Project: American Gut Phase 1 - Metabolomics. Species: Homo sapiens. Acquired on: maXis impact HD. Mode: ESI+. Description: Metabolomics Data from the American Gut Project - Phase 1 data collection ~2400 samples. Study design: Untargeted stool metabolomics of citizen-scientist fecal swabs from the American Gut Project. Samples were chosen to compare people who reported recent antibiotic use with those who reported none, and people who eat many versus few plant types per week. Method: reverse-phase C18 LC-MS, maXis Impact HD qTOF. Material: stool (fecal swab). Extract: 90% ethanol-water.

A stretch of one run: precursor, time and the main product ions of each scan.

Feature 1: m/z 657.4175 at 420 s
89.0625;0.022 109.0983;0.019 133.0870;0.046 161.1414;0.014 163.0353;0.016 177.1161;0.019 199.1381;0.027 204.1310;0.015 213.1520;0.014 227.1581;0.014 255.2366;0.016 337.2097;0.017 339.2516;0.032 403.1888;0.017 431.2331;0.015 441.3351;0.016 503.2822;0.025 519.2781;0.051 537.3433;0.016 654.4571;0.027 655.0685;0.016 657.4186;1.000

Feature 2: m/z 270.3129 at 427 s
95.0821;0.089 99.1154;0.099 137.1294;0.106 151.1475;0.086 170.1089;0.113 211.2104;0.099 228.8950;0.062 270.3169;1.000

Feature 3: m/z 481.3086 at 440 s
87.0437;0.016 89.0614;0.091 131.0668;0.012 133.0864;0.122 155.0982;0.013 177.1137;0.049 221.1008;0.012 221.1385;0.017 239.2391;0.022 283.2633;0.543 284.2680;0.096 470.3147;0.012 481.3066;1.000

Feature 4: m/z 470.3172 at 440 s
89.0608;0.116 109.1019;0.041 117.0673;0.030 124.1248;0.027 133.0869;0.066 135.1194;0.026 139.1524;0.026 155.1917;0.026 177.1167;0.037 188.1040;0.044 210.1139;0.044 232.1309;0.032 239.2365;0.031 240.2452;0.037 283.2646;1.000 284.2625;0.152 284.3005;0.031 377.2175;0.064 429.2429;0.029 443.2571;0.038 454.3148;0.035 470.3148;0.100

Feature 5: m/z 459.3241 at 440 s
81.0696;0.024 87.0448;0.034 89.0603;0.220 109.1037;0.032 131.0667;0.022 133.0875;0.180 168.1195;0.027 177.1147;0.088 199.1428;0.022 239.2139;0.021 239.2412;0.043 283.2036;0.032 283.2639;1.000 284.2648;0.161 285.2686;0.026 353.2153;0.023 457.3022;0.022 457.3429;0.030

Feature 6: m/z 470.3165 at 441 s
81.0627;0.035 83.0871;0.038 89.0591;0.109 95.0834;0.056 110.1033;0.033 124.1200;0.039 125.1393;0.045 133.0848;0.052 144.0771;0.082 177.1136;0.036 182.0597;0.035 210.1154;0.072 239.2361;0.092 261.1292;0.033 283.2081;0.036 283.2644;1.000 284.2675;0.187 307.2281;0.041 308.8429;0.046 467.3069;0.037 468.3712;0.041 468.4182;0.034

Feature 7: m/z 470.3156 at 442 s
81.0723;0.027 83.0844;0.028 87.0476;0.043 89.0601;0.124 95.0840;0.082 102.0696;0.029 146.1114;0.026 177.1066;0.043 178.1169;0.031 188.1102;0.037 199.0963;0.057 229.1440;0.032 239.2375;0.076 282.9929;0.038 283.2624;1.000 284.2704;0.128 289.0577;0.028 336.1051;0.039 413.1758;0.038 453.3539;0.034 468.3769;0.034 470.3161;0.068

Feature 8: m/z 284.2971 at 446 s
84.0883;0.170 101.0598;0.120 121.0683;0.155 141.1502;0.099 152.0546;0.081 201.2020;0.117 241.2679;0.064 284.2968;1.000

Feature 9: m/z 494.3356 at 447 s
107.0848;0.028 131.0709;0.030 133.0890;0.027 166.0989;0.028 177.1121;0.031 207.1232;0.032 229.0028;0.037 247.0497;0.036 255.2325;0.078 259.1701;0.042 265.1587;0.032 283.2264;0.034 283.2647;1.000 283.8805;0.037 284.2693;0.210 285.2682;0.032 309.2777;0.181 364.2026;0.032 415.2596;0.031 416.7933;0.030 432.3187;0.029 491.2424;0.034

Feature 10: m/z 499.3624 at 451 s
85.1023;0.021 109.0997;0.016 135.0867;0.029 138.0586;0.031 159.1196;0.020 175.1507;0.015 177.1108;0.033 217.1357;0.018 243.2095;0.019 283.2513;0.021 285.2809;0.028 309.2794;0.033 321.2807;0.016 323.0146;0.019 375.3020;0.021 394.1386;0.021 437.2091;0.029 441.3554;0.047 465.0582;0.030 483.3380;0.015 497.3521;0.036 499.3611;1.000

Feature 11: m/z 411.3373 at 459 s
104.0713;0.073 109.1027;0.077 119.0905;0.163 149.9315;0.085 158.0739;0.066 161.0988;0.064 161.1301;0.110 171.0795;0.061 172.1101;0.064 173.0959;0.670 174.1010;0.193 175.1096;0.202 176.1149;0.106 189.0876;0.064 191.1061;1.000 192.1137;0.080 205.1197;0.063 269.1973;0.097 285.2650;0.075 393.3162;0.463 394.3282;0.106 409.2949;0.134

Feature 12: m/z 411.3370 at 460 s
124.1234;0.053 125.1326;0.055 130.0769;0.052 133.0988;0.050 158.0733;0.069 161.0971;0.088 173.0965;0.337 175.0642;0.058 187.1105;0.110 191.1077;1.000 192.1108;0.143 194.1224;0.048 203.1450;0.057 215.1400;0.103 267.1762;0.067 347.3294;0.045 349.1793;0.045 393.3129;0.332 396.3512;0.058 396.4270;0.045 409.2994;0.103 409.7191;0.058

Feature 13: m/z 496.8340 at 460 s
89.0603;0.205 99.8936;0.302 133.0835;0.271 134.0927;0.165 137.0932;0.156 155.0985;0.196 179.1046;0.133 188.0922;0.222 221.1478;0.173 254.1473;0.209 255.2355;0.151 275.1823;0.147 283.2674;0.511 284.2664;0.213 373.7171;0.178 384.2439;0.205 399.9731;0.160 476.4161;0.147 479.3632;0.142 485.3405;0.209 495.3286;1.000 496.8347;0.227

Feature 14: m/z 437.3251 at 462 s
95.0878;0.030 98.9846;0.225 100.9886;0.019 114.1355;0.025 123.1221;0.018 145.0991;0.020 157.1301;0.031 165.1233;0.018 188.8262;0.028 189.1692;0.017 199.0813;0.025 209.1002;0.018 211.1284;0.016 242.2814;0.015 265.1679;0.028 297.2775;0.021 309.2198;0.021 311.2841;0.022 323.2552;0.016 329.0325;0.017 379.7244;0.018 437.3240;1.000

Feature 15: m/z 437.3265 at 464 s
98.9842;0.360 99.1156;0.012 110.0617;0.015 157.1037;0.014 165.9801;0.014 178.1183;0.021 180.9997;0.012 199.1285;0.016 225.2533;0.011 267.1616;0.013 325.3152;0.016 334.1166;0.016 377.2280;0.013 381.1555;0.014 407.2687;0.014 417.2913;0.013 419.3569;0.017 427.2279;0.021 430.6581;0.015 435.3108;0.026 435.3721;0.013 437.3234;1.000

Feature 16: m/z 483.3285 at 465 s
85.0877;0.047 85.1015;0.057 87.0415;0.047 101.0939;0.043 133.0854;0.048 145.1092;0.045 150.1401;0.066 152.1496;0.045 177.1105;0.041 185.7789;0.050 201.0397;0.055 232.0952;0.043 307.8799;0.043 326.6555;0.045 356.0168;0.050 389.3203;0.043 442.3691;0.045 464.2900;0.061 480.4671;0.043 480.5729;0.073 481.3499;1.000 483.3322;0.936

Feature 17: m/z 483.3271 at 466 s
87.0427;0.060 102.0743;0.050 121.1021;0.046 144.9752;0.055 145.1018;0.048 177.1078;0.046 184.0919;0.059 187.1518;0.039 192.0275;0.057 210.1145;0.053 219.0717;0.043 280.1078;0.046 311.2479;0.037 313.2469;0.044 408.1722;0.052 427.4255;0.071 460.2293;0.092 462.4073;0.043 480.4073;0.041 480.5507;0.085 481.2706;0.044 481.3504;1.000

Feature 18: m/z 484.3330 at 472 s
85.1078;0.034 91.0684;0.026 95.0868;0.029 97.0933;0.027 133.0883;0.054 135.1157;0.030 139.0754;0.025 140.0304;0.029 144.0753;0.031 185.1307;0.030 232.1279;0.029 265.2472;0.029 267.2633;0.086 311.2523;0.042 311.2953;1.000 312.2959;0.251 329.1529;0.026 365.2551;0.029 371.2485;0.032 391.1918;0.028 481.2528;0.052 481.3543;0.045

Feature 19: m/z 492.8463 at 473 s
89.0611;0.213 133.0877;0.213 155.1007;0.030 177.1120;0.158 221.1356;0.035 254.1470;0.024 265.1628;0.032 297.2783;0.027 311.2942;1.000 312.2990;0.277

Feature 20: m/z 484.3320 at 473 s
81.0706;0.021 89.0611;0.070 95.0852;0.041 109.1006;0.068 123.1150;0.033 127.1482;0.030 130.9083;0.021 133.0873;0.039 144.0765;0.071 155.1413;0.024 177.1147;0.026 243.1537;0.021 249.2567;0.031 267.2718;0.120 310.2841;0.022 311.2967;1.000 312.3012;0.153 313.2738;0.037 441.2790;0.021 464.4128;0.027 481.3496;0.108 482.3464;0.023

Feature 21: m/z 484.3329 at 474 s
95.0849;0.031 109.1071;0.024 115.1080;0.025 133.0877;0.065 135.1195;0.023 144.0761;0.035 267.2640;0.039 268.2689;0.020 310.2260;0.022 311.2959;1.000 312.2984;0.117 313.2716;0.022 351.2025;0.037 443.3727;0.021 481.2496;0.032 481.3575;0.030

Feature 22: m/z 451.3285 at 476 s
80.0546;0.055 89.0629;0.054 91.0756;0.049 97.1027;0.059 98.9853;0.073 125.1226;0.054 133.0831;0.080 177.1108;0.076 183.1716;0.086 197.1931;0.042 205.1981;0.057 221.0908;0.052 221.1349;0.062 277.1071;0.052 302.8222;0.047 311.2469;0.062 311.2953;1.000 312.3011;0.234 313.2732;0.044 359.3316;0.047 412.3363;0.042 449.1173;0.050

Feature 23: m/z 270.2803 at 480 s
84.0804;0.064 200.8572;0.052 254.1279;0.049 254.2456;0.052 255.2416;0.062 268.2612;0.081 270.2816;1.000

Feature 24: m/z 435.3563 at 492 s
75.0474;0.039 98.9847;1.000 99.0360;0.039 116.9935;0.041 133.0894;0.051 144.0975;0.043 162.0924;0.026 178.9975;0.029 182.9921;0.028 199.0079;0.029 213.0141;0.037 249.0934;0.034 268.1554;0.026 311.2953;0.646 312.2997;0.139 313.2818;0.026 346.7607;0.042 377.2313;0.050 410.2564;0.034 433.2711;0.026 433.3023;0.083 433.4703;0.047

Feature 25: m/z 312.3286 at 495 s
96.0937;0.019 157.1040;0.022 199.0580;0.016 229.1898;0.016 237.1138;0.014 247.2126;0.016 256.1709;0.023 256.2277;0.015 270.2818;0.028 270.3120;0.017 293.2101;0.013 297.1602;0.013 309.0855;0.012 309.8096;0.012 310.1266;0.023 310.3131;0.033 312.3256;1.000

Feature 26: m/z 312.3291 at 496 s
97.1029;0.077 99.0434;0.063 113.0788;0.063 121.1021;0.095 123.0811;0.079 149.1322;0.082 213.1893;0.140 214.1890;0.079 258.0155;0.045 268.2970;0.071 285.0916;0.061 289.0610;0.116 312.3258;1.000

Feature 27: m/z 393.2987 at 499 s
109.0982;0.060 149.0240;0.462 150.0261;0.154 257.1165;0.063 317.1560;0.050 355.2654;0.079 357.1692;0.072 391.1708;0.126 391.3647;0.104 393.2946;1.000

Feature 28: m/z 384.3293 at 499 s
91.0555;0.049 111.1168;0.053 160.0376;0.045 220.0823;0.043 233.2307;0.049 243.1934;0.040 270.1899;0.053 295.1433;0.036 338.3395;0.173 339.3414;0.096 357.3130;0.034 370.9663;0.049 382.4353;0.051 384.3294;1.000

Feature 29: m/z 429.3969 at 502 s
95.0881;0.045 99.1199;0.071 109.1011;1.000 109.1439;0.042 110.1043;0.064 121.0933;0.038 127.1127;0.174 162.1059;0.055 162.9677;0.039 167.0893;0.034 173.1332;0.072 179.1141;0.047 261.1844;0.039 267.2669;0.055 385.7448;0.053 393.3809;0.116 394.3759;0.102 395.3303;0.044 411.3716;0.045 414.2777;0.038 427.2567;0.124 427.2977;0.179

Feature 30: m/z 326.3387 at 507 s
77.0054;0.028 112.8472;0.036 174.9729;0.021 186.2258;0.021 189.1318;0.044 266.2641;0.022 266.2973;0.038 284.2926;1.000 285.2600;0.025 285.2986;0.155 286.2990;0.046 324.2049;0.048 324.3312;0.076

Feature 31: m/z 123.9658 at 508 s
123.0899;0.107 123.9629;0.122 124.0356;0.039 124.0868;1.000

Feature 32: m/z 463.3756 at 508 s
89.0611;0.467 149.1322;0.578 151.0735;0.733 177.0855;0.489 192.9816;0.644 193.0705;0.422 209.0994;0.400 219.1423;1.000 228.2144;0.733 276.1267;0.689 283.0234;0.467 295.3113;0.489 311.2931;0.555 329.1933;0.422 339.3292;0.889 341.2811;0.444 427.3632;0.644 445.3771;0.644 446.3695;0.489 460.3156;0.422 460.3770;0.444 461.3362;0.422

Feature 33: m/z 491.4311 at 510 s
85.0956;0.068 89.0603;0.481 91.0702;0.068 118.0882;0.068 133.0853;0.203 141.1599;0.083 179.1076;0.062 215.1537;0.058 239.1065;0.056 239.1477;0.078 297.3266;0.062 311.2943;0.486 322.2271;0.056 341.3402;0.087 343.3482;0.058 403.3678;0.058 447.4031;0.128 453.3260;0.081 483.4006;0.062 488.2700;0.087 489.3167;0.083 491.4333;1.000

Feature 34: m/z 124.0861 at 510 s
95.0861;0.047 124.0876;1.000

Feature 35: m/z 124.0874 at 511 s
83.0615;0.097 124.0878;1.000

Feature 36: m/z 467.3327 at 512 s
83.0865;0.070 86.1080;0.099 89.0611;0.102 90.0632;0.105 121.1023;0.072 127.0500;0.070 210.0583;0.064 226.0433;0.067 267.1463;0.086 307.3072;0.064 313.2049;0.070 334.3047;0.118 341.2786;0.064 349.1874;0.070 371.8097;0.107 407.1848;0.070 447.3923;0.113 449.8239;0.115 464.3090;0.094 465.1604;0.099 465.4205;0.088 467.3388;1.000

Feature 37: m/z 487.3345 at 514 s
85.0644;0.091 95.0841;0.081 98.9790;0.101 137.1317;0.088 147.1138;0.166 187.0565;0.112 191.0005;0.186 240.0848;0.081 263.0832;0.476 300.1911;0.091 309.2833;0.078 311.2975;0.105 313.2729;0.101 319.1480;0.463 375.2105;1.000 376.2095;0.267 377.2059;0.115 431.2678;0.331 432.2421;0.084 449.2516;0.101 485.2776;0.088 487.3272;0.787

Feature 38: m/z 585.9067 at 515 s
95.0878;0.111 99.0831;0.114 108.0857;0.087 115.0762;0.119 115.1151;0.090 117.0901;0.201 157.1199;0.169 160.1171;0.090 227.2013;1.000 228.2041;0.230 233.1725;0.119 255.2341;0.094 266.2879;0.090 271.2314;0.107 289.9440;0.116 300.2009;0.104 309.2816;0.128 400.2437;0.138 567.4888;0.121 583.4189;0.102 583.5574;0.119 585.9119;0.329

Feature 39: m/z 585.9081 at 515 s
95.0869;0.161 115.1155;0.107 117.0909;0.281 124.0033;0.089 124.0894;0.107 144.1017;0.225 173.1554;0.091 175.1338;0.188 189.0912;0.099 206.9725;0.086 227.2044;1.000 228.2027;0.185 233.1785;0.129 307.8622;0.107 320.7372;0.094 395.8596;0.123 407.3000;0.131 529.3697;0.096 567.4978;0.142 568.5254;0.089 583.9292;0.177 585.9034;0.290

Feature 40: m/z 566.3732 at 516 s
117.0929;0.066 131.0679;0.091 133.0873;0.065 177.1107;0.053 193.1653;0.044 199.1676;0.061 200.1810;0.057 227.2012;0.522 228.2085;0.044 255.2300;0.049 282.2780;0.108 283.3028;0.052 286.1447;0.061 309.3236;0.047 310.3072;0.108 311.3002;0.484 541.3739;0.048 563.3754;0.069 563.8944;0.070 564.4108;0.049 564.4569;0.060 566.3757;1.000

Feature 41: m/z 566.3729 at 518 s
81.0310;0.050 104.0639;0.046 117.0921;0.047 123.1185;0.049 151.1473;0.049 161.1218;0.066 162.1078;0.063 199.1331;0.046 199.1768;0.062 227.2003;0.334 228.2041;0.056 282.2768;0.135 283.2684;0.066 310.3107;0.244 311.2920;0.199 312.3071;0.050 327.3454;0.046 542.4564;0.052 563.3861;0.057 563.8864;0.069 564.3864;0.082 566.3747;1.000

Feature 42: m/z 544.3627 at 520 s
116.0720;0.086 124.1227;0.092 147.1160;0.068 157.1042;0.147 165.0941;0.191 173.0101;0.073 186.1217;0.102 199.0372;0.073 199.1663;0.071 227.2008;0.421 228.2080;0.084 311.2995;0.147 315.2683;0.079 340.3116;0.092 351.6884;0.113 487.3257;0.099 492.3354;0.084 526.3193;0.099 541.3665;0.115 542.3702;0.131 542.4083;0.097 544.3590;1.000

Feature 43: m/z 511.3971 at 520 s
118.0565;0.014 129.0559;0.014 138.0576;0.014 147.1143;0.013 159.1296;0.013 178.8809;0.015 227.2027;0.065 256.2644;0.037 257.2714;0.018 273.7948;0.013 284.2646;0.014 284.2940;0.015 381.2749;0.016 465.3819;0.020 475.3689;0.013 492.4233;0.013 508.3340;0.024 508.4847;0.014 508.5447;0.158 509.2226;0.015 509.5489;0.117 511.4002;1.000

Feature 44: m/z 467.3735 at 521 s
109.1022;0.053 149.1315;0.033 160.9696;0.033 191.1401;0.057 203.0407;0.043 247.2026;0.030 272.0731;0.042 273.7928;0.028 313.2711;0.043 323.1918;0.032 337.7522;0.040 356.1949;0.040 379.3124;0.047 408.2014;0.030 427.3599;0.038 431.3757;0.035 464.4112;0.047 465.1748;0.040 465.3607;0.030 465.4336;0.058 467.3700;1.000

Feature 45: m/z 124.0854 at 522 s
83.0567;0.031 116.9678;0.032 124.0877;1.000

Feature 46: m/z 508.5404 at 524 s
85.0987;0.024 115.0731;0.026 139.1463;0.043 142.0286;0.041 155.1799;0.023 168.9888;0.025 171.0645;0.038 223.0372;0.032 256.2686;0.049 284.3020;0.025 311.1620;0.024 340.3260;0.024 360.7983;0.024 369.3445;0.061 381.2684;0.026 416.6634;0.024 418.7621;0.038 443.1197;0.030 451.2552;0.037 490.4211;0.028 506.3192;0.055 508.5457;1.000

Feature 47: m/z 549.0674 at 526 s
86.0997;0.111 115.0700;0.148 115.1094;0.138 117.0909;1.000 118.0971;0.168 135.1201;0.107 157.1223;0.242 166.1284;0.198 175.1318;0.543 177.1667;0.148 195.1518;0.111 204.1559;0.148 233.1734;0.104 242.2166;0.111 283.2792;0.245 296.2481;0.181 297.2794;0.117 311.3038;0.104 350.2646;0.151 368.2766;0.138 474.1359;0.131 508.5386;0.124

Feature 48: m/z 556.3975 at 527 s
87.0438;0.065 99.0789;0.086 117.0925;0.422 157.1020;0.070 175.1321;0.269 176.1385;0.089 186.1220;0.094 215.1453;0.186 233.1682;0.142 244.1711;0.073 261.1680;0.062 262.1925;0.056 282.2775;0.065 291.2165;0.065 302.2117;0.107 327.2017;0.056 483.3446;0.054 553.3476;0.118 553.4080;1.000 553.7502;0.057 554.3564;0.103 554.4140;0.693

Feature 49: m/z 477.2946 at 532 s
80.9730;0.050 98.9849;1.000 116.9954;0.050 117.0871;0.031 125.1270;0.024 133.0869;0.024 175.1350;0.030 216.1845;0.022 246.2073;0.036 251.0369;0.031 267.1720;0.115 268.1823;0.027 365.1732;0.054 398.3454;0.024 417.3922;0.024 418.8508;0.024 435.3641;0.092 436.3687;0.126 474.3109;0.025 474.3484;0.023 475.2968;0.025 477.2905;0.030

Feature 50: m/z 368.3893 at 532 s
170.1192;0.076 174.9937;0.068 183.1399;0.057 183.1857;0.043 187.0180;0.076 199.1725;0.062 200.2058;0.224 254.0251;0.046 259.1747;0.054 272.8503;0.049 349.3233;0.103 351.3289;0.070 363.0514;0.092 366.2507;0.062 366.3299;0.062 366.3700;0.149 368.3924;1.000

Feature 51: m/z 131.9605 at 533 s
94.9414;0.053 121.9672;1.000 122.9701;0.056 123.9670;0.072 131.9637;0.485

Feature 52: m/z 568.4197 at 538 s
99.0798;0.160 108.0854;0.228 115.0771;0.157 117.0920;0.343 137.1111;0.208 146.1136;0.088 175.1330;0.272 176.1445;0.102 199.1298;0.132 233.1771;0.275 281.2934;0.145 282.2817;1.000 283.2722;0.223 299.3153;0.162 309.3221;0.152 310.3117;0.655 311.2892;0.157 312.3243;0.100 350.2698;0.093 565.5213;0.107 565.5699;0.935 566.5604;0.210

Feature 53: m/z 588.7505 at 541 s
89.0625;0.261 117.0888;0.391 124.0046;0.330 135.1138;0.243 153.1207;0.278 175.1422;0.365 207.1259;0.226 227.1982;0.687 255.2283;0.600 293.2042;0.278 301.2430;0.296 310.3074;1.000 334.2419;0.365 352.2529;0.530 366.2531;0.296 366.2859;0.374 558.0200;0.252 585.4697;0.600 586.0338;0.339 586.4031;0.470 586.4632;0.591 586.5262;0.261

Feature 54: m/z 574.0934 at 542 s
81.0315;0.193 101.0959;0.146 108.0861;0.231 115.0751;0.302 117.0915;1.000 166.1256;0.123 175.1317;0.605 176.7889;0.093 186.1236;0.616 195.1532;0.136 196.1357;0.098 204.1507;0.080 215.1425;0.254 233.1707;0.244 244.1635;0.191 273.1917;0.143 291.2171;0.342 349.2622;0.103 447.3060;0.088 527.3573;0.103 535.4606;0.118 571.3886;0.126

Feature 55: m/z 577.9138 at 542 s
81.0321;0.416 99.0819;0.220 115.0715;0.169 117.0905;1.000 175.1350;0.667 186.1230;0.518 215.1436;0.274 227.1969;0.345 233.1745;0.392 244.1684;0.670 273.2049;0.216 282.2758;0.537 283.2864;0.255 291.2115;0.184 299.3054;0.235 302.7004;0.180 313.1990;0.325 324.2838;0.227 341.3100;0.161 429.2854;0.204 561.4864;0.290 575.4085;0.565

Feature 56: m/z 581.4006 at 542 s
81.0326;0.594 99.0827;0.423 117.0912;0.612 118.0943;0.565 175.1329;0.488 215.1471;1.000 227.1978;0.506 244.1670;0.577 255.2290;0.570 267.1789;0.247 280.2694;0.241 282.2798;0.812 297.2903;0.265 310.3123;0.512 324.2935;0.447 371.2271;0.312 371.2511;0.241 389.2550;0.388 563.5338;0.429 579.5136;0.306 579.5566;0.782 579.7318;0.247

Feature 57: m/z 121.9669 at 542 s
94.0670;0.042 121.9657;1.000

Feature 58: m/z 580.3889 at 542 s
81.0260;0.070 97.1013;0.104 117.0885;0.096 175.1283;0.060 227.2003;0.252 230.1923;0.058 255.2322;0.209 267.2544;0.060 280.2545;0.091 281.2921;0.058 282.2756;0.163 302.2074;0.069 310.3098;0.061 324.2903;0.058 371.2209;0.064 447.2829;0.064 487.3559;0.107 561.4891;0.108 563.5431;0.099 578.4333;0.060 578.8388;0.060 580.3875;1.000

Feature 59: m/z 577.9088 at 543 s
101.0970;0.420 117.0912;1.000 157.1215;0.379 173.1198;0.279 175.1288;0.242 176.1334;0.260 186.1272;0.393 215.1478;0.489 227.1981;0.849 233.1739;0.575 244.1625;0.343 255.1577;0.343 255.2337;0.621 256.2327;0.320 273.1954;0.228 279.2310;0.269 292.2231;0.297 296.2593;0.233 563.3740;0.228 575.4102;0.457 575.5014;0.242 577.9062;0.219

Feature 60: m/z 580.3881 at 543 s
117.0926;0.107 139.1146;0.057 175.1353;0.057 186.1245;0.082 211.2091;0.061 227.2028;0.085 228.2046;0.067 233.1743;0.124 244.1676;0.083 248.8391;0.057 255.2331;0.128 256.2364;0.073 273.1867;0.074 293.1959;0.060 310.3119;0.074 389.2564;0.060 561.4813;0.060 563.5598;0.063 564.5607;0.080 577.4817;0.076 578.4102;0.065 580.3925;1.000
